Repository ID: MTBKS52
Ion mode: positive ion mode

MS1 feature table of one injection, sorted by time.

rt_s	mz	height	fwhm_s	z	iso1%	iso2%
185	141.961	4.4e1	39	-	-	-
185	112.017	6.8e0	6	-	-	-
185	202.945	6.1e0	5	-	-	-
186	169.972	8.8e0	6	-	-	-
186	182.984	7.3e0	5	-	-	-
186	102.103	6.1e0	4	-	-	-
187	235.136	4.8e1	4	-	-	-
187	114.969	1.3e1	5	-	-	-
188	193.931	6.1e0	7	-	-	-
188	157.034	5.1e0	4	-	-	-
188	158.001	1.2e1	2	-	-	-
189	229.150	3.8e1	4	-	-	-
189	159.961	8.1e0	9	-	-	-
189	110.016	5.1e0	4	-	-	-
189	186.957	2.8e1	3	-	-	-
189	145.929	1.2e1	5	-	-	-
189	115.968	9.1e0	5	-	-	-
189	114.973	7.6e0	4	-	-	-
191	111.986	1.8e1	5	-	-	-
193	257.999	1.4e1	3	-	-	-
193	110.022	1.0e1	6	-	-	-
193	143.957	8.5e0	4	-	-	-
194	159.095	3.5e1	3	-	-	-
194	186.955	3.1e1	7	-	-	-
194	175.085	7.1e0	5	-	-	-
194	353.062	1.7e1	3	-	-	-
195	593.153	3.6e1	2	-	-	-
195	165.063	1.2e1	4	-	-	-
195	169.978	8.1e0	5	-	-	-
195	267.122	2.2e1	3	-	-	-
196	128.955	4.4e1	64	-	-	-
196	115.964	9.9e0	3	-	-	-
196	117.942	7.6e0	6	-	-	-
196	112.022	1.1e1	7	-	-	-
196	142.966	5.8e0	3	-	-	-
198	130.970	5.5e1	82	1	6	-
199	420.116	2.1e1	4	-	-	-
200	130.009	6.1e0	7	-	-	-
201	112.966	1.3e1	9	-	-	-
201	169.043	8.4e0	4	-	-	-
201	574.213	5.9e0	2	-	-	-
202	115.971	1.6e1	4	-	-	-
203	130.012	7.1e0	4	-	-	-
203	139.016	6.0e0	5	-	-	-
204	156.966	7.9e0	4	-	-	-
205	186.953	2.7e1	13	-	-	-
207	147.048	2.7e1	4	-	-	-
207	204.119	1.7e1	4	-	-	-
207	171.987	9.0e0	7	-	-	-
207	102.022	5.1e0	5	-	-	-
208	111.024	2.5e1	28	-	-	-
208	100.515	8.1e0	8	-	-	-
210	186.961	2.7e1	4	-	-	-
211	141.960	3.7e1	14	-	-	-
212	611.120	2.8e1	4	-	-	-
214	102.031	5.1e0	4	-	-	-
215	163.100	8.1e0	3	-	-	-
215	142.969	6.1e0	4	-	-	-
215	156.956	5.1e0	4	-	-	-
215	141.962	3.4e1	15	-	-	-
216	112.019	1.2e1	10	-	-	-
217	139.026	1.4e1	4	-	-	-
217	169.976	7.1e0	4	-	-	-
217	612.074	7.1e0	6	-	-	-
217	544.000	7.1e0	3	-	-	-
218	186.956	2.7e1	9	-	-	-
218	564.093	1.7e1	4	-	-	-
218	154.997	1.4e1	7	-	-	-
218	675.008	8.5e0	3	-	-	-
219	169.985	6.1e0	6	-	-	-
219	130.162	2.9e1	2	-	-	-
219	171.991	9.1e0	11	-	-	-
220	117.940	9.7e0	5	-	-	-
220	102.012	6.1e0	6	-	-	-
221	727.136	2.4e1	4	-	-	-
221	449.077	2.2e1	4	-	-	-
221	431.058	1.2e1	3	-	-	-
221	158.001	1.2e1	13	-	-	-
222	111.023	3.0e1	14	-	-	-
222	110.022	8.1e0	4	-	-	-
222	113.968	5.5e1	67	-	-	-
222	112.963	1.1e1	12	-	-	-
223	186.951	2.7e1	7	-	-	-
223	112.957	5.1e0	5	-	-	-
224	263.136	1.3e1	5	-	-	-
224	744.137	9.1e0	3	-	-	-
224	139.023	9.1e0	6	-	-	-
224	114.975	1.0e1	5	-	-	-
224	102.094	7.1e0	7	-	-	-
225	437.168	2.1e1	3	-	-	-
225	668.279	5.1e0	3	-	-	-
227	111.989	1.7e1	3	-	-	-
228	186.959	2.4e1	2	-	-	-
229	607.552	4.7e1	4	-	-	-
229	338.533	3.2e1	4	1	34	-
229	1217.114	4.0e1	3	-	-	-
229	676.029	1.5e1	3	-	-	-
229	629.087	1.2e1	4	-	-	-
229	1773.246	1.1e1	2	-	-	-
230	1247.056	7.1e0	3	-	-	-
230	117.944	5.9e0	6	-	-	-
230	100.514	7.5e0	11	-	-	-
231	186.953	2.7e1	3	-	-	-
232	112.022	1.1e1	4	-	-	-
233	597.092	1.5e1	5	-	-	-
233	117.937	8.1e0	5	-	-	-
233	141.963	2.8e1	5	-	-	-
233	207.133	2.2e1	4	-	-	-
233	461.073	1.3e1	3	-	-	-
234	330.532	1.1e1	3	-	-	-
236	408.144	1.1e1	2	-	-	-
237	643.103	4.0e1	2	-	-	-
237	627.097	1.7e1	4	-	-	-
237	450.083	1.1e1	3	-	-	-
237	171.991	8.1e0	8	-	-	-
237	110.026	8.1e0	4	-	-	-
238	156.961	5.1e0	4	-	-	-
239	157.999	1.2e1	6	-	-	-
239	110.020	1.0e1	6	-	-	-
239	115.968	1.3e1	18	-	-	-
239	147.048	8.1e0	4	-	-	-
240	102.099	6.1e0	8	-	-	-
240	117.939	7.1e0	3	-	-	-
241	128.956	4.2e1	10	-	-	-
241	186.954	2.4e1	9	-	-	-
242	143.955	8.1e0	4	-	-	-
242	111.986	2.1e1	8	-	-	-
243	337.044	3.3e1	5	-	-	-
243	158.004	1.1e1	8	-	-	-
243	653.258	2.6e1	4	-	-	-
243	127.076	1.2e1	3	-	-	-
243	112.960	1.1e1	3	-	-	-
243	110.023	8.1e0	5	-	-	-
243	139.027	7.1e0	6	-	-	-
244	560.982	2.6e1	2	-	-	-
244	100.510	8.1e0	8	-	-	-
244	117.962	5.1e0	5	-	-	-
244	330.537	3.0e1	4	-	-	-
244	159.960	6.1e0	4	-	-	-
245	591.566	5.3e1	3	-	-	-
245	667.044	3.1e1	4	-	-	-
245	1751.125	7.1e0	3	-	-	-
245	592.565	4.3e1	3	-	-	-
245	659.046	3.2e1	3	-	-	-
245	574.961	5.1e0	3	-	-	-
246	549.089	2.9e1	3	-	-	-
246	583.568	5.1e0	4	-	-	-
247	1068.031	4.8e1	4	-	-	-
247	727.146	4.3e1	5	-	-	-
247	293.052	3.2e1	5	-	-	-
247	1406.041	2.5e1	2	-	-	-
248	293.058	3.5e1	3	-	-	-
248	128.956	3.2e1	10	-	-	-
248	112.020	1.0e1	3	-	-	-
248	579.125	7.1e0	5	-	-	-
249	186.960	2.4e1	4	-	-	-
250	593.215	8.1e0	4	-	-	-
251	592.065	3.6e1	2	-	-	-
251	1152.166	3.1e1	3	-	-	-
251	1185.113	1.3e1	3	-	-	-
251	102.100	5.1e0	4	-	-	-
251	619.022	4.2e1	5	-	-	-
251	664.021	3.2e1	4	-	-	-
251	566.312	1.7e1	3	-	-	-
252	111.983	2.1e1	3	-	-	-
252	584.065	1.1e1	3	-	-	-
252	159.968	1.5e1	3	-	-	-
253	114.972	1.0e1	5	-	-	-
254	110.022	1.4e1	5	-	-	-
254	112.960	9.2e0	9	-	-	-
256	141.961	3.5e1	17	-	-	-
256	102.014	6.5e0	4	-	-	-
258	186.951	2.3e1	5	-	-	-
259	1242.104	3.1e1	3	-	-	-
261	186.956	2.9e1	11	-	-	-
261	100.512	1.1e1	8	-	-	-
261	130.969	5.1e1	15	-	-	-
262	581.093	6.1e0	4	-	-	-
263	102.097	6.1e0	5	-	-	-
263	741.138	2.3e1	2	-	-	-
264	169.978	1.2e1	9	-	-	-
264	112.959	1.0e1	4	-	-	-
264	171.992	1.0e1	5	-	-	-
264	536.190	3.1e1	3	-	-	-
264	105.037	2.6e1	2	-	-	-
265	760.123	5.5e1	5	-	-	-
265	111.987	1.5e1	7	-	-	-
266	840.043	3.2e1	4	-	-	-
266	100.516	6.1e0	4	-	-	-
266	463.092	5.4e1	3	-	-	-
266	679.041	4.5e1	4	-	-	-
266	819.126	3.6e1	4	-	-	-
266	801.115	2.6e1	4	-	-	-
266	785.110	2.1e1	3	-	-	-
266	842.059	1.6e1	3	-	-	-
266	803.107	1.4e1	4	-	-	-
267	219.098	2.9e1	3	-	-	-
267	158.001	1.6e1	3	-	-	-
267	649.105	1.4e1	5	-	-	-
268	804.031	1.4e1	2	-	-	-
